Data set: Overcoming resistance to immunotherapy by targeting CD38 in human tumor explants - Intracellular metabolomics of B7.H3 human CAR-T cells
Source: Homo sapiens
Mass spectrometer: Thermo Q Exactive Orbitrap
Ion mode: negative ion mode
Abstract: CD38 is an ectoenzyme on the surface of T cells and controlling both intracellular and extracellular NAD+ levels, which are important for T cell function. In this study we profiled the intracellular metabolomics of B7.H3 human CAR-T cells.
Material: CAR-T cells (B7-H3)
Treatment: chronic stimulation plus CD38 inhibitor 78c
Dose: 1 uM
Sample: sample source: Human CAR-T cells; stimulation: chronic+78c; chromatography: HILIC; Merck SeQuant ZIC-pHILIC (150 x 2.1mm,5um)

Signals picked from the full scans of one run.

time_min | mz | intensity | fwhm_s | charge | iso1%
2.18 | 197.056 | 1.8e5 | 13 | - | -
2.18 | 180.078 | 1.7e5 | 8 | - | -
2.18 | 232.072 | 1.7e5 | 7 | - | -
2.18 | 153.014 | 1.7e5 | 10 | - | -
2.18 | 259.083 | 1.7e5 | 12 | - | -
2.19 | 133.052 | 1.4e6 | 5 | - | -
2.19 | 118.041 | 1.2e6 | 5 | - | -
2.19 | 175.062 | 1.2e6 | 3 | - | -
2.19 | 157.052 | 1.1e6 | 5 | - | -
2.19 | 159.067 | 1.1e6 | 5 | - | -
2.19 | 136.051 | 1.1e6 | 8 | - | -
2.19 | 157.087 | 1.0e6 | 5 | - | -
2.19 | 189.078 | 8.8e5 | 3 | - | -
2.19 | 202.073 | 7.9e5 | 3 | - | -
2.19 | 237.088 | 6.9e5 | 17 | - | -
2.19 | 119.025 | 6.3e5 | 7 | - | -
2.19 | 198.078 | 6.2e5 | 6 | - | -
2.19 | 150.067 | 6.2e5 | 6 | - | -
2.19 | 105.046 | 6.2e5 | 9 | - | -
2.19 | 204.077 | 6.0e5 | 6 | - | -
2.19 | 285.218 | 6.0e5 | 5 | - | -
2.19 | 172.063 | 5.9e5 | 5 | - | -
2.19 | 200.094 | 5.8e5 | 6 | - | -
2.19 | 175.024 | 5.6e5 | 9 | - | -
2.19 | 185.082 | 5.3e5 | 7 | - | -
2.19 | 161.047 | 5.2e5 | 7 | - | -
2.19 | 246.088 | 4.9e5 | 6 | - | -
2.19 | 225.089 | 4.8e5 | 5 | - | -
2.19 | 191.046 | 4.5e5 | 7 | - | -
2.19 | 179.057 | 4.5e5 | 8 | - | -
2.19 | 318.073 | 4.5e5 | 8 | - | -
2.19 | 178.062 | 4.4e5 | 6 | - | -
2.19 | 108.020 | 4.4e5 | 9 | - | -
2.19 | 217.042 | 4.3e5 | 5 | - | -
2.19 | 267.062 | 4.2e5 | 6 | - | -
2.19 | 241.084 | 4.2e5 | 7 | - | -
2.19 | 277.083 | 4.2e5 | 9 | - | -
2.19 | 184.062 | 4.1e5 | 6 | - | -
2.19 | 315.181 | 4.1e5 | 3 | - | -
2.19 | 166.062 | 4.0e5 | 6 | - | -
2.19 | 215.093 | 3.9e5 | 6 | - | -
2.19 | 403.126 | 3.8e5 | 15 | - | -
2.19 | 320.088 | 3.8e5 | 6 | - | -
2.19 | 137.072 | 3.7e5 | 7 | - | -
2.19 | 243.099 | 3.7e5 | 9 | - | -
2.19 | 125.035 | 3.6e5 | 8 | - | -
2.19 | 421.092 | 3.6e5 | 6 | - | -
2.19 | 261.099 | 3.6e5 | 6 | - | -
2.19 | 263.067 | 3.5e5 | 9 | - | -
2.19 | 322.056 | 3.5e5 | 12 | - | -
2.19 | 276.099 | 3.5e5 | 6 | - | -
2.19 | 258.088 | 3.5e5 | 6 | - | -
2.19 | 164.059 | 3.5e5 | 5 | - | -
2.19 | 207.077 | 3.3e5 | 12 | - | -
2.19 | 329.092 | 3.2e5 | 5 | - | -
2.19 | 160.063 | 3.2e5 | 8 | - | -
2.19 | 135.050 | 3.1e5 | 13 | - | -
2.19 | 262.083 | 3.0e5 | 6 | - | -
2.19 | 188.057 | 2.9e5 | 9 | - | -
2.19 | 331.141 | 2.8e5 | 17 | - | -
2.19 | 242.104 | 2.8e5 | 7 | - | -
2.19 | 176.083 | 2.8e5 | 7 | - | -
2.19 | 159.102 | 2.6e5 | 7 | - | -
2.19 | 217.072 | 2.5e5 | 9 | - | -
2.19 | 102.056 | 2.5e5 | 20 | - | -
2.19 | 187.134 | 2.4e5 | 7 | - | -
2.19 | 163.076 | 2.3e5 | 7 | - | -
2.19 | 188.082 | 2.3e5 | 6 | - | -
2.19 | 185.046 | 2.2e5 | 12 | - | -
2.19 | 224.094 | 2.2e5 | 10 | - | -
2.19 | 293.149 | 2.2e5 | 5 | - | -
2.19 | 235.072 | 2.1e5 | 8 | - | -
2.19 | 264.099 | 2.1e5 | 6 | - | -
2.19 | 258.099 | 2.1e5 | 9 | - | -
2.19 | 190.144 | 2.1e5 | 5 | - | -
2.19 | 214.144 | 2.1e5 | 5 | - | -
2.19 | 231.088 | 2.1e5 | 7 | - | -
2.19 | 197.082 | 2.0e5 | 10 | - | -
2.19 | 217.061 | 2.0e5 | 10 | - | -
2.19 | 317.092 | 1.9e5 | 6 | - | -
2.19 | 218.093 | 1.9e5 | 7 | - | -
2.19 | 257.056 | 1.8e5 | 14 | - | -
2.19 | 141.067 | 1.7e5 | 8 | - | -
2.19 | 227.093 | 1.7e5 | 19 | - | -
2.19 | 248.104 | 1.7e5 | 8 | - | -
2.19 | 419.121 | 1.7e5 | 8 | - | -
2.19 | 252.099 | 1.7e5 | 8 | - | -
2.19 | 271.094 | 1.7e5 | 10 | - | -
2.21 | 477.118 | 1.3e6 | 7 | 1 | 17
2.21 | 267.098 | 9.3e5 | 25 | - | -
2.21 | 185.027 | 8.1e5 | 12 | 1 | 15
2.21 | 321.072 | 6.2e5 | 7 | - | -
2.21 | 274.083 | 5.9e5 | 8 | - | -
2.21 | 154.022 | 4.9e5 | 12 | - | -
2.21 | 235.035 | 4.2e5 | 15 | - | -
2.21 | 561.147 | 4.1e5 | 8 | - | -
2.21 | 493.112 | 3.7e5 | 9 | - | -
2.21 | 309.101 | 3.7e5 | 7 | - | -
2.21 | 261.134 | 2.9e5 | 9 | - | -
2.21 | 96.960 | 2.0e5 | 9 | - | -
